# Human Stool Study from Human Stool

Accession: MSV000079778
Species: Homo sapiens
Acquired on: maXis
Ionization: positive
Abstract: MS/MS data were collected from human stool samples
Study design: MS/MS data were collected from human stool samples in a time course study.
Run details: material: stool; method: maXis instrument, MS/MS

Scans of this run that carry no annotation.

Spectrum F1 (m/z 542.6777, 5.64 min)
102.0722 34
111.0783 4
124.0859 27
131.0757 4
133.0921 100
134.0953 6
144.0834 28
146.0999 18
155.1057 9
166.0970 13
168.1132 5
175.1036 4
177.1202 57
178.1235 5
188.1107 5
190.1283 3
199.1033 4
221.1488 12
265.1749 3
305.1702 5
349.1991 7
393.2280 9
437.2553 10
481.2842 10
525.3108 9
526.3137 3
540.6510 9
540.9856 8

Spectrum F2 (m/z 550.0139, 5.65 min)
102.0721 43
111.0776 5
117.0959 4
124.0864 28
131.0736 5
133.0921 100
134.0947 7
144.0833 17
146.1005 20
155.1057 16
166.0969 10
168.1137 3
174.0802 4
175.1030 4
177.1203 57
178.1234 4
188.1108 6
196.0951 3
221.1478 9

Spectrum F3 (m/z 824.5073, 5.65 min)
102.0718 8
111.0761 2
117.0962 2
124.0863 8
131.0764 3
133.0919 51
134.0948 4
144.0832 10
146.1002 7
155.1055 10
159.1079 2
161.1222 2
166.0978 10
168.1135 3
175.1033 6
177.1199 31
178.1231 3
188.1113 7
199.1339 4
210.1253 4
219.1341 2
221.1479 10
222.1525 2
232.1419 3
254.1532 2
265.1766 3
821.4932 9
822.0008 11
822.4989 5
824.5049 100

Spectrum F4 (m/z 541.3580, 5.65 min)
102.0718 35
124.0862 31
131.0765 5
133.0920 100
134.0951 6
144.0828 27
146.1001 21
155.1065 11
166.0967 15
168.1139 6
175.1049 4
177.1202 62
178.1235 5
188.1116 8
190.1266 3
199.1021 3
221.1478 15
287.1598 3
305.1705 5
331.1873 4
349.1993 7
393.2244 10
437.2555 12
438.2588 3
479.2677 3
481.2833 8
482.2910 3
525.3102 6
526.3169 3

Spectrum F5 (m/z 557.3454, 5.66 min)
102.0721 37
117.0970 3
124.0864 28
131.0758 4
133.0921 100
134.0951 6
144.0829 34
146.1002 22
155.1055 10
166.0974 18
168.1140 9
175.1037 4
177.1204 74
178.1232 7
188.1103 6
190.1287 4
199.1030 4
199.1327 3
221.1480 16
265.1756 4
305.1700 5
349.1986 10
393.2272 10
437.2553 11
481.2836 11
525.3121 9
555.3273 9
555.6621 12

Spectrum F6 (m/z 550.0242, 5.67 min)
102.0722 57
111.0771 6
117.0956 5
124.0859 31
131.0742 5
133.0918 100
134.0950 6
144.0829 7
146.0995 17
155.1053 13
166.0969 5
175.1031 4
177.1196 39
178.1244 3
221.1477 6

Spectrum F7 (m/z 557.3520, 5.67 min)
102.0719 30
124.0860 27
131.0754 5
133.0917 100
134.0951 6
144.0826 30
146.1000 21
155.1055 10
166.0968 17
168.1129 7
175.1032 4
177.1198 59
178.1234 5
188.1108 8
190.1269 4
199.1024 4
221.1475 14
305.1692 4
349.1984 8
375.2152 4
393.2252 9
419.2406 3
437.2540 9
481.2819 7
525.3098 6
555.3251 9
555.6600 11

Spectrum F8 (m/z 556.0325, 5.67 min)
102.0716 36
117.0958 4
124.0859 31
131.0755 5
133.0917 100
134.0950 8
144.0830 30
146.1000 21
155.1053 13
166.0968 17
168.1136 7
175.1028 5
177.1196 72
178.1227 5
188.1107 7
190.1268 3
199.1018 5
221.1474 17
265.1754 3
287.1577 5
305.1698 4
349.1971 8
393.2255 10
437.2533 12
479.2660 3
481.2833 9
525.3099 8

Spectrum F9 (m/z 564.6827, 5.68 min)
102.0720 38
111.0767 3
117.0958 3
124.0859 28
131.0722 4
133.0917 100
134.0945 8
144.0829 19
146.0997 15
152.0648 4
155.1049 14
166.0965 13
168.1147 4
174.0785 5
175.1028 5
177.1196 55
178.1232 4
188.1103 7
196.0945 3
210.1251 4
221.1471 10

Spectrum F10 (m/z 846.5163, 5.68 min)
102.0719 5
113.0657 1
117.0956 3
124.0866 7
131.0749 2
133.0916 36
134.0956 3
144.0827 12
146.1001 4
155.1061 6
157.0906 1
159.1065 2
166.0971 9
168.1138 2
175.1036 4
176.1083 1
177.1195 31
178.1236 2
188.1114 5
190.1276 1
199.1033 1
199.1339 3
210.1241 4
219.1318 2
221.1470 7
232.1395 2
254.1536 1
263.1622 1
265.1748 3
276.1667 1
309.2015 2
843.5061 7
844.0139 10
844.5124 5
845.0151 3
846.5173 100

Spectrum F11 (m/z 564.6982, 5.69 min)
102.0718 43
111.0776 5
117.0953 4
124.0857 28
131.0740 4
133.0916 100
134.0947 6
144.0826 7
146.0993 17
155.1049 15
166.0967 5
168.1128 3
175.1033 3
177.1195 42
178.1221 4
221.1469 6

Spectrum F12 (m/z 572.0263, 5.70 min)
102.0715 36
117.0954 5
124.0856 33
131.0754 5
133.0915 100
134.0948 5
144.0825 33
146.0994 19
155.1052 13
166.0963 16
168.1134 8
175.1040 5
177.1195 62
178.1229 4
188.1096 7
190.1258 5
199.1013 3
199.1329 3
210.1238 3
221.1468 15
265.1752 4
305.1685 4
349.1970 8
393.2251 9
437.2525 9
463.2693 3
481.2805 8
525.3109 7
569.3367 6
569.9995 10
570.3364 11

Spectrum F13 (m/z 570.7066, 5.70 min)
102.0717 33
117.0954 3
124.0857 26
131.0748 5
133.0916 100
134.0940 6
144.0823 30
146.0994 21
155.1050 13
166.0961 20
168.1135 6
175.1035 5
177.1195 63
178.1229 5
188.1100 7
190.1271 4
199.1005 3
199.1327 3
210.1237 3
221.1476 18
265.1745 4
305.1682 4
349.1975 7
393.2258 8
419.2403 3
437.2536 8
481.2812 8
525.3093 8

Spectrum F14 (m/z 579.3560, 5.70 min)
102.0716 25
124.0857 20
131.0717 5
133.0913 100
134.0941 8
137.0675 8
138.0374 4
144.0825 52
146.0994 14
152.0650 6
155.1046 13
166.0962 31
174.0793 9
175.1001 6
177.1190 74
178.1229 7
188.1105 18
196.0934 5
210.1239 9
221.1471 18
232.1367 6
265.1751 6
349.1962 4
393.2267 5
437.2528 6
569.3357 6

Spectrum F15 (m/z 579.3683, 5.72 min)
102.0714 42
111.0769 3
113.0635 3
117.0951 4
124.0850 31
131.0731 4
133.0909 100
134.0944 7
144.0816 17
146.0984 17
155.1046 17
166.0954 10
168.1125 4
175.1017 5
177.1186 53
178.1223 4
188.1094 6
221.1461 9

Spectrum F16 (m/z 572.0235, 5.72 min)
102.0713 33
113.0626 5
117.0955 4
124.0849 29
131.0742 5
133.0905 100
134.0939 7
144.0819 36
146.0985 21
155.1056 10
166.0953 21
168.1122 8
175.1008 6
177.1182 61
178.1219 6
188.1092 8
190.1267 4
199.1007 4
199.1307 5
221.1461 16
305.1667 4
349.1947 7
393.2222 8
437.2510 9
481.2792 10
525.3040 8
569.3326 5
569.9999 14
570.3358 14

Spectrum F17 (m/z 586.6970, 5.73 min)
102.0711 29
117.0947 4
124.0848 28
131.0746 5
133.0907 100
134.0948 7
144.0818 34
146.0986 20
155.1041 11
166.0957 18
168.1131 7
175.1022 5
177.1185 61
178.1214 6
188.1089 8
190.1263 4
199.1015 4
199.1311 3
210.1240 4
221.1462 17
265.1725 3
305.1673 3
331.1837 3
349.1955 6
393.2220 10
437.2506 9
481.2784 7
525.3060 6
569.3339 6
584.6729 12
585.0081 12

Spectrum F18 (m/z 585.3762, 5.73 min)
102.0710 28
117.0950 5
124.0848 24
131.0738 6
133.0907 100
134.0940 6
144.0814 30
146.0983 19
155.1043 10
166.0957 16
168.1122 7
175.1018 5
177.1184 65
178.1213 5
188.1088 7
190.1258 5
199.1010 4
199.1328 4
210.1236 4
221.1454 15
265.1739 5
305.1674 4
349.1943 7
393.2221 7
437.2503 8
481.2769 8
525.3069 7
569.3323 6

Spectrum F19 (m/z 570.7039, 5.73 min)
102.0712 41
124.0850 26
131.0742 6
133.0907 100
134.0938 7
138.0346 4
144.0817 40
146.0986 26
155.1043 13
166.0955 22
168.1120 11
175.1016 4
177.1183 74
178.1218 5
188.1103 9
190.1247 5
199.1031 4
199.1298 5
210.1237 4
221.1453 16
265.1741 5
305.1664 4
349.1959 8
393.2243 9
437.2500 13
463.2675 4
479.2665 4
481.2809 11
525.3057 9
567.3168 4

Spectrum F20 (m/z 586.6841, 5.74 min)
102.0686 38
124.0817 29
131.0716 6
133.0873 100
134.0898 8
144.0783 32
146.0947 20
155.0998 11
166.0915 18
168.1076 5
175.0974 5
177.1140 71
178.1176 7
188.1043 9
199.0959 3
221.1409 16
233.0733 4
265.1667 5
287.1486 4
305.1598 6
331.1761 4
349.1861 6
375.2030 4
393.2116 9
419.2302 4
437.2404 9
481.2664 9
525.2939 8
569.3187 9
584.6616 12
584.9905 13

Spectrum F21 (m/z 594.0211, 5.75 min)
102.0686 38
111.0731 3
117.0914 4
124.0816 30
131.0695 6
133.0873 100
134.0903 6
144.0781 21
146.0950 21
155.1001 17
166.0911 13
168.1078 5
175.0964 5
177.1138 58
178.1169 6
188.1040 7
196.0858 3
210.1175 5
221.1401 11
265.1674 3

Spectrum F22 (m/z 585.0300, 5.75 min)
102.0684 31
113.0599 4
117.0911 4
124.0814 27
131.0705 5
133.0872 100
134.0902 7
144.0781 27
146.0945 26
155.0995 12
166.0911 20
168.1078 9
175.0975 6
177.1135 73
178.1170 6
188.1050 8
190.1210 4
221.1404 16
265.1669 5
331.1765 3
349.1862 6
393.2145 8
419.2299 3
437.2383 9
481.2645 5
482.2707 4
525.2908 6
567.3079 4
569.3206 6

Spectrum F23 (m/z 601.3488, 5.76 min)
102.0685 32
117.0922 4
124.0817 27
131.0711 5
133.0872 100
134.0900 8
144.0780 38
146.0945 21
155.1002 12
166.0914 21
168.1082 7
175.0982 6
177.1137 73
178.1165 7
188.1042 10
190.1221 4
210.1178 4
221.1404 18
265.1664 4
305.1583 5
331.1765 4
349.1855 7
375.2019 4
393.2140 9
437.2394 9
481.2647 9
525.2925 6
569.3177 6
599.3331 19
599.6678 13

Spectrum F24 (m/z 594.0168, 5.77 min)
102.0659 48
111.0714 5
113.0582 3
117.0894 3
124.0785 30
131.0679 5
133.0839 100
134.0876 6
144.0743 12
146.0914 22
155.0968 18
166.0867 8
168.1047 4
175.0934 5
177.1092 44
178.1120 5
188.0997 5
221.1346 8

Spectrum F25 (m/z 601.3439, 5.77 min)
102.0657 36
117.0897 4
124.0790 29
131.0681 6
133.0838 100
134.0868 8
144.0743 39
146.0909 24
155.0968 12
166.0868 23
168.1035 7
175.0919 7
177.1090 78
178.1126 7
188.1000 12
199.0902 4
210.1125 5
221.1347 18
265.1588 5
305.1522 4
309.1841 4
349.1782 8
393.2028 7
437.2275 7
481.2547 8
525.2787 7
569.3048 7
599.3195 15
599.6547 13

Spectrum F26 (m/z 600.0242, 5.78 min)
102.0656 30
117.0892 4
124.0788 33
131.0679 5
133.0837 100
134.0868 5
144.0744 37
146.0905 21
155.0963 12
166.0876 20
168.1040 6
175.0938 4
177.1093 66
178.1113 5
188.0993 11
190.1164 4
199.1212 4
210.1125 8
221.1342 18
265.1599 4
305.1511 4
349.1767 6
393.2038 7
419.2183 4
437.2285 8
481.2540 7
525.2793 6
569.3040 6

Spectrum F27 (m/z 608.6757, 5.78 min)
102.0659 38
111.0709 4
117.0887 5
124.0786 28
131.0655 5
133.0838 100
134.0868 5
144.0742 21
146.0911 18
155.0963 18
166.0868 17
168.1043 4
174.0708 3
175.0929 5
177.1094 52
178.1124 4
188.0994 9
199.1216 3
210.1123 5
221.1340 11
232.1250 4

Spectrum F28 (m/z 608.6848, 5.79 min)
102.0650 43
111.0693 3
113.0560 4
117.0885 4
124.0771 33
131.0657 5
133.0827 100
134.0853 5
144.0724 12
146.0896 20
155.0950 14
166.0855 7
168.1024 4
175.0908 4
177.1076 47
178.1091 5
188.0971 5
210.1102 3
221.1322 9
265.1586 3

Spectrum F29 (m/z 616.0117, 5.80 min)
102.0647 26
124.0773 23
131.0668 5
133.0824 100
134.0859 4
144.0731 35
146.0894 20
155.0945 13
166.0853 21
168.1016 7
175.0915 5
177.1075 62
178.1110 5
188.0982 12
190.1156 5
199.1196 4
210.1096 5
221.1322 16
265.1572 4
349.1719 5
375.1878 4
393.1986 8
419.2125 3
437.2255 8
481.2466 6
523.2564 3
525.2733 6
569.2965 5
613.3231 5
613.9861 10
614.3231 13

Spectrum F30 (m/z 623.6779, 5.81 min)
102.0644 24
117.0872 3
124.0769 19
133.0823 100
134.0852 6
137.0583 4
144.0726 33
146.0895 14
155.0950 12
166.0855 27
168.1026 6
174.0684 4
175.0888 4
177.1075 57
178.1099 4
188.0977 15
196.0793 3
199.1191 3
210.1105 8
221.1322 13
232.1224 5
265.1566 3
287.1377 3
331.1614 3
349.1745 4
437.2234 4
539.9906 5
569.3015 3
613.3220 4
622.0126 44

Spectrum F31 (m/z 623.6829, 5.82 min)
102.0633 37
111.0680 5
117.0861 4
124.0757 29
131.0643 5
133.0804 100
134.0842 6
144.0705 18
146.0870 21
155.0920 17
166.0824 12
168.0985 5
175.0883 6
177.1046 54
178.1086 5
188.0952 7
210.1076 4
221.1286 12
265.1527 3
539.9825 4
622.0023 32

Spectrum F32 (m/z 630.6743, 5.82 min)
102.0633 23
117.0857 4
124.0751 27
131.0637 7
133.0805 100
134.0834 10
144.0704 47
146.0872 24
155.0914 15
166.0829 28
168.0993 8
175.0881 7
177.1044 77
178.1086 6
188.0949 19
190.1109 4
210.1069 5
221.1290 24
254.1310 4
265.1525 8
305.1436 6
331.1567 4
349.1683 6
393.1928 7
437.2191 10
481.2397 7
525.2657 7
569.2880 6
613.3133 6
614.3148 4
628.6515 16
628.9861 18

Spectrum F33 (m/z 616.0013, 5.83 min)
102.0630 21
124.0751 27
131.0655 6
133.0800 100
134.0827 8
144.0704 44
146.0868 24
155.0920 10
166.0820 23
168.0985 9
175.0886 6
177.1040 70
178.1082 8
188.0941 11
199.0864 5
221.1286 25
265.1523 6
331.1592 5
349.1685 9
375.1809 5
393.1932 7
437.2147 7
481.2397 10
525.2622 5
569.2866 6
613.3135 7
613.9767 15
614.3128 21

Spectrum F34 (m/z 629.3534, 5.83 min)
102.0625 28
117.0857 4
124.0752 30
131.0641 5
133.0802 100
134.0841 6
138.0267 5
144.0707 36
146.0877 18
155.0916 12
166.0826 25
168.0997 7
175.0889 7
177.1046 69
178.1078 7
188.0952 15
190.1110 4
199.0861 4
210.1069 6
221.1287 18
232.1192 5
243.1086 3
265.1534 5
287.1335 4
349.1680 5
393.1922 5
419.2084 3
437.2172 6
481.2408 8
525.2662 6
569.2896 5
613.3145 6

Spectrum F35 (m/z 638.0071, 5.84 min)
102.0625 29
117.0859 4
124.0750 25
131.0617 4
133.0802 100
134.0838 6
137.0561 3
144.0708 39
146.0871 16
155.0919 13
166.0831 27
168.0997 6
174.0640 6
175.0875 6
177.1044 68
178.1080 5
188.0950 16
190.1116 3
196.0769 3
199.1163 4
210.1068 11
221.1285 16
232.1196 6
254.1330 3
265.1514 5
287.1343 3
393.1936 4
435.2021 4
613.3160 4

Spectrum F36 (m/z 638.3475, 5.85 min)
102.0620 34
117.0845 4
124.0738 31
131.0621 7
133.0786 100
134.0818 6
144.0686 19
146.0855 20
155.0904 18
166.0800 16
168.0963 4
175.0856 4
177.1019 55
178.1058 7
188.0920 8
199.1124 4
210.1035 5
221.1257 9
232.1168 4
393.1864 3

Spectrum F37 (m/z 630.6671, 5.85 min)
102.0614 24
124.0732 25
131.0614 6
133.0784 100
134.0808 11
144.0687 46
146.0852 18
155.0899 16
159.0920 6
166.0801 33
168.0976 10
175.0873 5
177.1021 64
178.1043 7
188.0922 16
199.1117 6
210.1039 7
221.1257 17
232.1150 5
265.1490 5
331.1520 5
349.1623 7
393.1888 7
419.1989 6
437.2098 8
481.2349 6
525.2616 6
569.2814 6
613.3099 7
628.6426 16
628.9771 15

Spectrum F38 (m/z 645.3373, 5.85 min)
102.0617 29
124.0732 25
131.0622 6
133.0784 100
134.0818 8
144.0686 46
146.0849 22
155.0902 13
166.0810 31
168.0968 7
175.0857 6
177.1023 75
178.1062 7
188.0919 20
190.1088 5
199.0842 6
210.1040 8
221.1260 22
232.1152 5
243.1060 5
265.1494 7
305.1386 6
349.1625 6
393.1855 9
437.2118 8
481.2351 6
569.2840 5
613.3046 6
643.3167 20
643.6518 12

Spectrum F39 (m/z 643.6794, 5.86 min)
102.0615 27
117.0838 5
124.0736 25
131.0615 6
133.0785 100
134.0823 7
144.0685 55
146.0851 22
155.0899 12
166.0808 32
168.0974 10
175.0862 6
177.1019 74
178.1059 5
188.0912 14
190.1090 6
210.1039 9
221.1257 31
232.1161 6
265.1497 5
349.1646 6
393.1861 7
437.2106 8
481.2337 6
525.2553 5
569.2804 6
613.3037 6

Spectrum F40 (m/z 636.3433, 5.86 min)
102.0616 44
111.0660 4
113.0531 3
117.0848 3
124.0733 32
131.0614 5
133.0786 100
134.0815 7
144.0688 17
146.0850 19
155.0901 19
166.0795 12
168.0964 6
175.0860 6
177.1018 57
178.1058 6
188.0919 5
199.1131 5
210.1042 5
221.1256 12
232.1146 3
265.1509 4
